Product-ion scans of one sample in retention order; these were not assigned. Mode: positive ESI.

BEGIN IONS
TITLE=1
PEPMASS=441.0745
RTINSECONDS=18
80.9481 620
82.9457 298
96.9216 105
135.0028 143
203.0518 999
225.0341 188
247.0416 97
261.0113 248
261.0575 656
262.0640 77
263.0078 102
277.0927 107
365.1044 236
439.1440 340
END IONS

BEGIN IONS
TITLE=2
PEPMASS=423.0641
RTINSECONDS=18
173.0282 27
185.0413 177
203.0518 606
204.0537 29
229.0322 124
244.0772 64
245.0632 100
247.0428 999
258.0294 21
259.0256 35
265.0584 22
365.0401 22
365.1056 858
366.1122 115
END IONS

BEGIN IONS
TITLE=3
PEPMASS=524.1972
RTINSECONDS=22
119.0490 30
123.0439 123
136.0751 770
137.0783 101
147.0448 71
152.0561 61
165.0540 939
166.0586 105
182.0812 999
183.0831 122
218.9858 35
END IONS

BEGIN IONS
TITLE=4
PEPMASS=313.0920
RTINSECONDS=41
105.0327 49
149.0585 187
151.0383 999
152.0418 83
153.0582 55
155.0040 50
173.0122 107
191.0216 88
201.0124 48
205.0011 49
244.9960 60
263.0089 94
END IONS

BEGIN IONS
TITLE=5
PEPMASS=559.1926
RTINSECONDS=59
146.0598 94
159.0915 33
163.0383 20
188.0707 999
189.0738 129
205.0968 302
206.1004 37
END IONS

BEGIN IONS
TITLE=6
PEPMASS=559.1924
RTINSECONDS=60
144.0817 26
146.0601 94
159.0930 29
163.0391 33
188.0706 999
189.0737 117
205.0978 280
206.1010 43
END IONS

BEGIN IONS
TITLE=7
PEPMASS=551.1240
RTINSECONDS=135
135.0446 69
145.0279 69
163.0388 999
164.0406 113
231.0210 35
249.0276 52
273.0270 58
374.0761 54
393.0509 59
405.0684 76
411.0609 161
412.0627 26
429.0701 179
430.0757 43
END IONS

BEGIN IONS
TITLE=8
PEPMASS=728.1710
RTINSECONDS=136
163.0392 404
164.0426 53
355.1028 50
374.0752 53
377.0844 999
378.0874 132
411.0587 20
585.1140 30
END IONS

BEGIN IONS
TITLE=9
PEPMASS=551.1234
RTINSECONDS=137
145.0289 57
163.0389 999
164.0431 77
231.0208 28
273.0285 52
374.0740 28
387.0631 39
393.0490 29
405.0663 41
411.0582 166
412.0638 29
429.0707 144
430.0724 27
447.0843 41
END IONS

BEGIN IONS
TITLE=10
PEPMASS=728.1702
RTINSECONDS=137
163.0391 329
164.0421 32
215.0527 20
355.1032 58
359.0763 24
374.0747 51
377.0845 999
378.0897 116
585.1134 27
END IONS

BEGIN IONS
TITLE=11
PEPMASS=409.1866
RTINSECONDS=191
339.1153 59
341.1297 39
409.1833 999
END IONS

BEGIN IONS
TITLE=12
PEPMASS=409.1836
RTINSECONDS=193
120.0812 49
203.0526 101
409.1836 999
END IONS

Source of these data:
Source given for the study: food metagenome
MS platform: maXis
Material: baby corn
Project: GFOP - subsets - Qemistree
Keywords: food, global foodomics
Repository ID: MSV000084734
